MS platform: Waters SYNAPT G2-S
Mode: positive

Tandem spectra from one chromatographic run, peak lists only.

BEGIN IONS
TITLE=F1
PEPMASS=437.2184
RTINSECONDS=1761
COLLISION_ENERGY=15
267.0904 999
340.3253 861
173.1346 723
284.0763 632
109.1008 597
231.0700 586
260.9996 551
167.1429 494
92.0564 448
121.1037 448
133.1008 448
161.1327 436
242.1714 402
207.0833 390
99.0459 368
95.0466 367
107.0498 356
284.2041 356
134.9780 344
333.2570 321
111.0796 310
366.1562 299
99.0068 276
227.2019 264
152.0711 264
244.1702 253
364.9883 253
367.1776 253
425.2718 253
97.1009 241
209.1150 241
393.6618 241
183.1920 241
180.9771 239
177.9097 230
177.9445 218
END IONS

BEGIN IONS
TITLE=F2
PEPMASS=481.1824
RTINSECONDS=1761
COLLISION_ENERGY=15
481.1815 999
198.9639 465
325.0672 288
224.9482 211
119.0596 170
355.0682 163
371.0756 152
355.0795 141
260.1631 140
328.0870 140
253.1057 128
359.1739 125
67.0504 119
161.1366 110
173.0396 104
369.0506 104
152.0657 101
369.0602 95
337.0238 89
270.1367 86
288.2711 86
124.1100 80
219.1744 80
455.6638 80
242.9524 77
165.1283 77
183.0853 74
139.0794 71
82.0743 68
221.1588 68
322.2696 68
369.7149 68
219.0992 65
439.2435 65
281.1432 62
434.3516 62
END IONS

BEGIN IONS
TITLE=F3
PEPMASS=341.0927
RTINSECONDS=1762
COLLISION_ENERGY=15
240.2315 999
112.0765 968
192.0419 844
331.9973 540
98.9836 478
107.0879 448
193.0420 428
169.0681 403
203.1059 397
222.0502 391
95.0490 366
124.0763 335
222.8489 316
173.1316 298
219.0993 285
325.1499 267
67.0543 254
171.0451 254
176.0454 248
134.0989 242
264.0638 242
235.0735 230
223.0540 223
210.0570 212
146.0738 211
279.1751 211
212.9704 211
105.0726 205
165.1300 205
327.1989 205
243.1189 198
182.1540 192
210.0502 189
186.2221 189
186.2269 185
107.0815 179
END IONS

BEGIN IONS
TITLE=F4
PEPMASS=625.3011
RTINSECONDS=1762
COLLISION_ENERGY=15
625.3018 999
433.2839 263
515.3209 72
205.0217 53
434.2802 51
443.2676 37
596.3196 34
341.0898 34
341.0978 33
363.0590 29
264.0648 28
546.3339 27
308.1620 26
363.0781 26
114.0884 26
435.2807 24
582.9951 24
545.3406 24
434.2953 23
192.0464 22
605.4971 21
527.3211 21
187.0101 20
479.5034 19
545.3266 19
285.2165 18
171.1132 18
197.1315 18
517.3299 18
516.3372 17
545.3711 17
590.4282 17
166.0888 17
279.2774 17
410.2367 17
471.1226 16
END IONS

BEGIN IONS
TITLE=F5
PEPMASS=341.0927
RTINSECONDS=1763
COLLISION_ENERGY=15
192.0417 999
264.0618 669
166.0856 624
231.1426 306
123.0786 289
96.0830 272
124.0733 255
225.1263 255
264.0566 247
240.2269 243
203.1066 218
132.0443 209
159.1150 209
194.1975 184
113.0583 180
223.1163 176
225.1661 172
128.0616 155
134.0938 151
153.0531 151
98.9859 146
108.0575 138
241.2420 138
173.0942 134
178.0705 134
259.7797 130
252.0714 126
243.1126 125
107.0377 121
112.0754 121
95.0828 117
309.1668 113
123.0463 109
179.0846 109
291.1589 105
210.0494 103
END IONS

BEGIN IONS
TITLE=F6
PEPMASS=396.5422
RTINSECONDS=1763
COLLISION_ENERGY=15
136.0625 999
265.9282 757
131.0891 694
307.9023 575
221.1121 545
132.0660 530
282.0968 530
301.1774 530
177.1635 484
187.0785 454
163.1124 437
184.8977 424
243.0056 409
95.0842 379
220.1747 379
196.0867 348
296.2890 348
353.3131 348
265.0029 333
97.0269 303
277.1594 288
277.1891 288
298.9286 288
330.0395 288
307.1462 272
91.0807 227
202.9083 227
227.1407 227
END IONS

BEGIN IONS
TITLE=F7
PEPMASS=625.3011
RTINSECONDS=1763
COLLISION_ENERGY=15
625.3024 999
433.2832 269
433.2900 114
434.2864 67
515.3211 40
595.2986 38
516.3245 36
363.0847 31
227.1954 27
546.3347 26
386.2177 26
205.0236 25
515.3309 23
264.0630 23
131.0878 23
539.1029 23
322.1339 22
422.0788 22
395.2115 21
283.1111 20
435.2694 20
283.2592 20
246.1904 20
89.0608 19
341.0925 18
527.3238 18
443.2679 17
538.2865 17
192.0403 17
115.0315 16
323.2040 15
434.2740 15
523.3536 15
511.2439 15
257.2279 13
497.8212 13
END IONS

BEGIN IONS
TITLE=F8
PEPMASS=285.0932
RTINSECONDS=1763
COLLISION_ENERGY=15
253.0634 999
268.0911 580
137.0955 383
226.2191 358
239.0499 324
251.0515 297
211.0523 191
178.0798 179
141.0737 175
155.0869 171
124.1204 163
197.0947 159
268.0817 157
171.0278 155
267.0770 155
239.0573 141
254.0655 139
229.0248 138
252.1747 134
80.0584 130
240.2279 130
129.0692 122
143.0718 122
154.0769 122
223.0867 122
177.0693 118
243.1126 118
254.0849 114
184.0272 110
223.0417 110
168.0790 106
198.1201 106
211.0388 106
147.0823 102
254.1456 98
173.0598 97
END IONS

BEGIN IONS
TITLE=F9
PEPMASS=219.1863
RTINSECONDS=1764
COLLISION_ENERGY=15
219.1854 999
163.1236 103
193.1231 100
133.9313 94
94.0753 92
209.9321 78
56.9823 73
72.8861 71
137.0576 70
92.9375 69
123.0923 69
207.9363 66
193.1161 65
135.8266 64
95.0489 62
119.0878 61
191.1545 61
194.1638 56
205.7590 54
51.9224 53
127.9337 47
141.1594 46
178.9649 45
149.9257 44
160.9393 44
63.9355 43
203.1302 43
54.9540 40
109.8573 40
127.0082 40
163.8082 40
161.0984 39
77.0158 35
167.8411 35
75.9854 35
96.0228 34
END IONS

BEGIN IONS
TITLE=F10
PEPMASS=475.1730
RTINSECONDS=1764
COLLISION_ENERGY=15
437.2555 999
170.1031 823
119.0845 749
222.0766 749
185.1167 735
244.1120 691
267.1606 676
349.0694 661
406.3040 588
282.7514 573
471.3975 558
251.1208 500
461.9188 500
163.0373 485
221.0983 485
453.6913 470
181.0574 441
461.5047 441
201.1625 426
305.1348 426
232.1718 411
131.0871 397
304.9897 397
355.0856 397
370.1651 382
393.1544 382
470.2311 367
307.1115 353
192.0676 352
267.0757 338
265.1005 331
222.1084 323
329.0612 323
209.0751 308
128.0355 294
333.0854 294
END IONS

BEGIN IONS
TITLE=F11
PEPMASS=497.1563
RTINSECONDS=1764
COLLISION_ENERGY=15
497.1626 999
371.0550 945
497.1519 815
359.2423 519
111.0414 427
125.0010 357
216.9363 357
209.0764 334
382.2043 323
240.1212 311
259.1990 311
448.2674 306
275.1418 288
198.9638 277
223.1097 277
105.0697 265
341.0109 259
176.9657 254
256.1607 254
310.2365 231
322.2840 213
114.0338 179
462.2900 179
282.9362 173
395.1982 173
281.7277 161
435.3154 161
285.0962 156
375.2210 150
459.9491 150
388.0275 144
486.3137 144
128.0591 133
59.9776 131
425.1185 127
265.0830 121
END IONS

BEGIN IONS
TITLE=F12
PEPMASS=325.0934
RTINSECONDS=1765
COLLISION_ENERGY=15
222.0987 999
267.0332 984
127.1154 913
283.2324 820
155.0838 790
207.1140 775
208.1690 701
246.1861 633
140.9598 626
177.0889 626
80.9739 552
127.1114 548
256.7556 537
308.2464 537
140.0609 522
145.0678 522
145.1041 522
228.0892 522
253.1126 507
250.9648 492
267.1690 492
119.0858 462
198.0708 462
205.1278 462
282.1799 432
203.0843 418
173.0941 388
180.0698 373
310.3152 373
237.1285 358
159.0805 343
225.0746 328
268.2570 328
178.0752 298
263.1631 283
114.0383 273
END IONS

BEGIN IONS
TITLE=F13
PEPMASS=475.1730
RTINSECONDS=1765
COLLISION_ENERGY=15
127.1114 999
345.0381 704
155.0716 638
453.2458 628
161.0986 542
149.0275 533
162.1151 523
151.0084 428
265.0868 409
186.1012 371
337.1937 342
99.0449 333
231.1237 333
263.0944 304
318.9298 304
271.0517 285
295.1169 285
122.0082 257
298.9262 247
299.8968 238
221.1132 228
355.2311 228
248.9892 219
363.2554 209
419.2537 200
251.0479 190
308.2473 190
340.2030 181
349.0671 181
393.2231 181
402.9388 181
417.2728 181
428.2507 181
273.1174 180
306.1244 171
239.1419 170
END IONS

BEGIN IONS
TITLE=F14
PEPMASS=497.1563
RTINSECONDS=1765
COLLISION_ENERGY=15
497.1557 999
123.0852 209
129.0577 174
237.8114 152
355.0006 138
109.1014 135
355.0804 135
365.0447 131
126.0363 128
241.1910 120
423.2655 120
464.3070 120
79.0537 117
93.0690 117
240.9178 113
351.1543 106
104.1086 97
232.0805 95
225.1315 92
282.8792 92
406.9585 92
462.1275 92
114.0943 89
452.9941 89
203.0094 82
273.1066 82
377.2826 82
389.0274 82
184.0714 74
202.9063 74
225.9636 71
157.0674 67
243.1154 67
296.0562 67
364.2851 67
425.2456 67
END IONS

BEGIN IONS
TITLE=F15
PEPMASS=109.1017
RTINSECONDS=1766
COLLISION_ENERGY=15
82.0786 999
94.1806 999
102.6249 749
81.0694 340
END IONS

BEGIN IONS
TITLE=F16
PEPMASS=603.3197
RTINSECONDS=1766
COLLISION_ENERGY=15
341.0918 999
264.0626 730
192.0422 586
323.0807 134
222.0513 110
114.0376 96
342.0932 90
243.1152 86
166.0856 83
265.0667 67
210.0526 55
124.0753 50
343.0913 49
98.9845 39
193.0445 37
112.0755 37
342.1002 33
END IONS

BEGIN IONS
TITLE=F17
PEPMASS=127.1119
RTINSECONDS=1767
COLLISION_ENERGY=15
71.1693 999
74.6993 421
END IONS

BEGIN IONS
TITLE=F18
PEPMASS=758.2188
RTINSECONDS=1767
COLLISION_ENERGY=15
281.0502 999
221.0852 347
355.0687 345
341.0224 325
282.0494 284
415.0318 264
429.0872 247
147.0641 240
503.1049 198
504.1066 183
341.0113 166
342.0229 162
758.2127 144
600.0568 136
207.0340 127
279.1934 103
158.1117 102
343.0081 102
416.0383 100
283.0512 94
431.0882 84
73.0466 78
325.9868 75
633.8570 75
341.1516 71
430.0934 71
267.0000 63
207.0680 60
299.0616 60
324.9864 60
367.4136 59
508.5149 59
209.0312 55
267.0131 55
335.1028 55
501.5308 55
END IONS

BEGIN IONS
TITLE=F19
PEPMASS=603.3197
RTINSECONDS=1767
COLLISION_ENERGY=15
341.0909 999
264.0623 675
192.0416 496
323.0812 154
342.0953 136
222.0520 106
265.0667 84
114.0370 72
243.1188 71
166.0859 69
210.0499 42
124.0743 38
603.3154 37
193.0457 34
343.0948 32
END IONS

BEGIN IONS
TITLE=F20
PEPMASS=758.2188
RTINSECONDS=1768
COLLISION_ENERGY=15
281.0502 999
341.0185 576
221.0848 502
282.0513 483
147.0668 338
503.0988 276
73.0482 224
758.2202 210
430.0902 194
415.0373 182
299.0599 170
342.0126 158
326.9681 146
355.0677 122
431.0923 121
429.0864 120
149.0459 105
505.0964 102
267.9925 100
324.9890 96
539.6669 94
326.9594 94
201.8264 91
503.1132 84
227.0394 83
356.0659 82
267.0028 82
287.2333 81
341.0076 78
372.3213 70
344.9718 67
342.0233 65
327.9634 64
331.7991 63
225.0419 61
222.0913 56
END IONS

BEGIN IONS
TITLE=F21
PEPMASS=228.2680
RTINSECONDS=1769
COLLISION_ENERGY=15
228.2694 999
121.1002 246
160.1252 129
213.0883 123
153.0891 99
135.0827 88
199.1106 88
226.0781 88
131.0864 77
157.1034 77
173.1057 71
128.0627 63
216.0977 57
225.7539 57
169.0891 55
160.0907 49
123.0829 44
95.0850 38
141.0699 38
END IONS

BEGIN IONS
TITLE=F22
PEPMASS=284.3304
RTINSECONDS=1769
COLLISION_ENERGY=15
284.3324 999
268.0913 412
145.1008 336
241.2013 336
171.0659 316
243.0274 316
215.0865 302
238.0454 281
157.1034 254
211.1436 254
270.0957 247
267.1335 240
185.0953 220
275.7413 213
111.0780 178
239.0505 178
79.0545 177
105.0347 172
123.0415 172
117.0709 165
165.1619 165
254.1254 165
109.0633 160
207.0284 158
166.0366 151
173.0569 151
214.1202 151
160.1100 137
203.1456 137
210.0367 137
109.0667 135
236.1434 130
272.1286 124
251.9340 117
185.1019 115
186.9179 110
END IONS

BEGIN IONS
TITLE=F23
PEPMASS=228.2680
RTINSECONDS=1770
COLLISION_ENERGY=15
228.2674 999
141.0686 319
148.1218 192
186.0970 148
203.0889 134
150.0922 94
109.9744 80
183.1179 80
212.0624 72
139.1154 54
210.1128 54
END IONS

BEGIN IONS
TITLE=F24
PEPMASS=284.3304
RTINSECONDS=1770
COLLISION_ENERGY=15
284.3311 999
138.9197 101
143.0725 87
225.1293 74
253.0707 71
133.1002 65
149.1322 61
158.0970 55
133.0646 51
183.1180 50
229.1974 47
270.9546 47
109.0633 45
251.1762 45
239.0506 43
213.0325 40
238.0412 40
131.0841 34
153.0734 34
269.2556 34
143.0849 34
135.9962 34
223.1451 33
92.0641 30
179.9642 30
182.1066 30
255.0712 30
145.0945 30
88.0766 28
258.0978 28
268.2972 28
254.1080 28
186.0307 28
109.1006 27
185.1313 27
228.0094 24
END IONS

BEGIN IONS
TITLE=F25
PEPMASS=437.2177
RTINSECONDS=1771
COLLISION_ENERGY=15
125.0972 999
109.1013 776
319.7246 753
69.1012 745
128.1449 669
73.8825 653
246.2716 638
172.9161 615
88.1023 592
388.0071 553
248.1236 546
171.1371 538
286.6927 538
296.3067 538
261.1855 522
72.9678 507
72.8796 500
124.0961 484
386.9419 476
427.0948 446
86.9022 438
138.1003 438
159.8253 430
187.9737 423
93.0439 415
308.2119 415
127.1111 410
67.9112 407
283.2631 407
158.0752 400
107.0860 399
112.0046 384
219.0314 384
225.8090 384
341.1819 384
78.0911 377
END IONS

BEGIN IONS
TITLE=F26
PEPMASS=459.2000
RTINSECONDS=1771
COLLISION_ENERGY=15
249.1086 999
127.1123 373
202.9633 223
250.1136 221
341.0201 101
294.3310 79
419.2178 79
213.2448 76
310.6762 69
333.0950 69
378.2310 65
377.1216 63
350.1685 58
66.9072 56
93.0712 56
442.1670 56
95.0850 56
320.2953 53
423.2279 53
371.4108 52
412.6553 50
366.3990 50
128.1125 48
243.1194 48
386.7628 46
129.1172 45
202.9148 43
295.8696 43
221.1136 42
220.9732 40
327.3554 40
199.1867 39
237.0614 37
453.0989 37
135.0827 37
81.0706 36
END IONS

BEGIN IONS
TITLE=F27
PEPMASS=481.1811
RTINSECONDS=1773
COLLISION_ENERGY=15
355.0785 999
311.0873 455
481.1882 401
198.9657 353
325.0680 319
369.0587 199
242.9547 161
330.9985 146
95.0849 131
370.9644 129
327.1212 126
382.3271 123
251.1845 117
178.1195 108
442.0278 102
330.1333 99
229.0857 96
353.2178 91
114.0904 88
109.0627 85
175.1135 85
371.0482 82
233.1836 76
401.2374 76
145.0997 73
151.0782 73
219.1360 73
437.2430 73
451.2545 73
111.0424 70
279.2116 70
137.0938 67
229.0973 67
327.0692 67
357.0864 67
69.0692 64
END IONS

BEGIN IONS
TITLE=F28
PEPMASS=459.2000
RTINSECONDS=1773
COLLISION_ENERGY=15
249.1142 999
220.9710 832
383.3145 776
425.2895 550
221.1193 500
383.1413 488
249.1062 371
367.4111 300
117.0697 288
202.9604 288
114.0917 275
220.1559 263
133.0307 256
153.0908 256
185.0840 256
82.0705 250
366.3991 242
218.1524 238
265.1029 238
174.9638 231
366.4085 230
219.0993 225
77.0373 213
356.3243 206
324.9902 194
127.1110 194
245.1340 188
108.0501 181
430.1940 181
119.0887 175
196.0792 175
250.1135 175
367.0978 169
408.3907 169
235.0542 163
91.0546 156
END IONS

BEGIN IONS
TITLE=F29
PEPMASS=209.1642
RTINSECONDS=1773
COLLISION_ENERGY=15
209.1628 999
166.1459 869
166.1415 618
165.1355 605
165.1418 362
165.0693 331
175.1235 305
109.0786 291
151.1277 267
125.1068 237
146.0844 202
135.0900 179
153.0892 168
123.0803 166
191.1546 166
171.1168 161
129.0731 152
82.0726 130
178.0752 116
95.0487 116
176.1265 112
195.0645 103
121.0881 99
151.1213 98
155.0869 90
167.8552 90
170.1067 81
152.0684 76
153.0944 74
179.0879 72
128.1118 67
END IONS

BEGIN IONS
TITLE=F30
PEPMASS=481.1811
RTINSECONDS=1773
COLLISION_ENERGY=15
481.1794 999
406.2512 303
418.8358 303
137.1320 286
311.0954 277
255.2310 224
155.1067 215
355.0842 213
198.9707 207
326.0667 198
355.0728 197
311.0815 189
100.0448 176
302.2876 176
188.1742 167
325.0700 167
463.3079 163
279.2316 158
356.0797 141
173.0970 136
241.1299 132
312.0989 123
417.3584 123
351.0419 119
356.0892 119
467.2246 119
157.1006 118
198.9594 114
301.1808 114
327.0659 114
292.8976 110
313.0952 110
428.8418 110
429.8526 106
53.0349 105
308.7606 101
END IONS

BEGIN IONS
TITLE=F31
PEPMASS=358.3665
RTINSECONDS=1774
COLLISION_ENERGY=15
358.3651 999
327.9677 89
91.0538 80
283.2654 80
269.3022 64
301.2136 64
326.9682 62
251.7583 55
159.0815 43
271.1500 40
157.1032 39
184.1249 37
94.0634 36
175.1504 35
295.1353 34
116.0691 34
254.2137 33
256.2260 33
286.1266 32
296.9313 32
242.2478 31
288.7747 29
133.0985 28
341.3620 28
341.3881 28
269.1193 26
320.1114 26
340.2754 26
100.0758 25
314.3497 25
185.1345 24
212.1402 24
233.0604 24
295.9323 24
350.1916 24
226.1997 23
END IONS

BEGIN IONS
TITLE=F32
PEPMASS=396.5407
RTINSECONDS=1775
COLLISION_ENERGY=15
296.2956 999
136.0641 904
187.1528 800
258.0002 435
214.0737 409
107.0872 374
124.0787 374
183.1216 365
318.8847 365
244.7844 357
218.9600 339
284.1985 339
161.1344 330
167.0861 330
109.0623 313
239.1148 313
300.1578 296
379.3379 296
201.0905 287
323.2215 287
135.1157 285
168.9044 270
188.9905 226
297.1495 209
183.1356 183
123.1128 165
133.1744 165
321.2048 165
282.8742 156
105.0714 148
136.0563 148
338.2159 148
79.0198 130
163.9761 130
261.0833 130
292.6926 130
END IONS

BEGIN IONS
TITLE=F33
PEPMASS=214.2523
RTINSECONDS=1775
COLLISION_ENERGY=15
214.2545 999
214.2495 392
131.0878 161
143.0901 153
190.0773 153
62.9763 141
153.0722 141
202.0797 137
206.2499 137
159.0771 133
124.0850 126
119.0858 106
187.0533 102
180.0991 98
103.0039 94
105.0713 86
154.0801 63
147.1179 62
END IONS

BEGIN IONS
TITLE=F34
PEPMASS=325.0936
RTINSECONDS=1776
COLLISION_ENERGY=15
173.1344 999
305.2847 589
150.1031 562
198.0961 446
91.0518 375
118.0643 348
311.2620 348
145.1017 321
294.2546 312
292.0424 303
295.1855 294
127.0582 285
192.9803 277
201.1257 268
216.9243 259
160.9896 258
123.0451 250
152.0616 250
186.2215 241
209.1179 241
269.1020 241
297.0465 241
257.0393 232
119.0871 223
98.9828 214
307.3607 214
187.0822 196
77.0384 187
237.1868 187
255.9752 187
105.0333 178
95.0851 170
107.0814 170
123.1185 170
179.0816 170
215.0232 170
END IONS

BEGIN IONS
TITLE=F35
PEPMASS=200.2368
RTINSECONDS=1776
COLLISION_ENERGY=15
79.0531 999
200.2337 749
107.0481 683
162.1258 552
116.0653 525
79.0561 512
119.0581 447
160.0886 368
159.1205 302
121.1002 289
145.0997 289
139.8373 276
161.0952 276
172.1351 276
152.0589 236
END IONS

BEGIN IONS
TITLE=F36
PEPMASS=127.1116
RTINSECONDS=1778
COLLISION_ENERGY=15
75.3419 999
END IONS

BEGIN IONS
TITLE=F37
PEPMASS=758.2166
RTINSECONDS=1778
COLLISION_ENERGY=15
281.0499 999
341.0177 467
355.0695 246
221.0831 202
758.2181 165
282.0516 154
326.9643 153
342.0166 151
503.1007 147
283.0461 144
266.9960 139
282.0459 112
207.0300 111
147.0658 90
505.0979 86
429.0833 70
415.0375 63
73.0463 62
249.1125 55
149.0470 53
480.8517 53
503.1202 52
324.9895 50
416.0374 49
400.9865 48
267.9961 47
430.0857 47
206.0553 43
697.1454 43
343.0136 42
539.1458 42
417.0317 40
744.4694 40
496.6999 38
685.2818 36
698.8331 36
END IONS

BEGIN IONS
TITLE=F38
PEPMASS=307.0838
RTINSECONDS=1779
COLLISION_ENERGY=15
221.1227 999
135.1055 892
210.0950 892
281.1394 731
137.0948 714
270.2473 714
123.0799 642
228.1122 642
149.1315 624
157.0653 553
209.8688 518
168.0960 500
198.1023 500
234.1158 482
249.0694 428
156.1060 410
244.1824 410
281.0482 410
118.0744 410
194.9893 392
117.0205 357
222.1318 357
214.2483 339
193.1241 303
266.1696 303
219.0766 301
104.0735 285
164.1020 285
85.0649 268
106.0730 250
157.1048 250
END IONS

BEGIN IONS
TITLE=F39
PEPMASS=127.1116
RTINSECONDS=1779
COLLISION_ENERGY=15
97.3940 999
END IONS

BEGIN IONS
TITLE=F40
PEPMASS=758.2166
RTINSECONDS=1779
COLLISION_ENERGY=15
281.0497 999
341.0170 597
221.0838 311
283.0464 248
282.0524 206
147.0643 192
355.0668 176
207.0317 175
429.0867 156
503.1028 142
504.1028 128
758.2095 109
73.0470 103
443.4644 102
415.0309 96
417.0328 95
430.0800 94
326.9640 89
267.0030 83
324.9840 79
149.0459 76
355.0777 75
430.0916 73
282.0439 71
342.0113 71
498.0179 66
342.0215 64
208.0279 63
240.2281 63
400.9794 49
416.0303 48
409.4931 48
269.9956 46
357.0686 46
415.0413 43
222.0866 42
END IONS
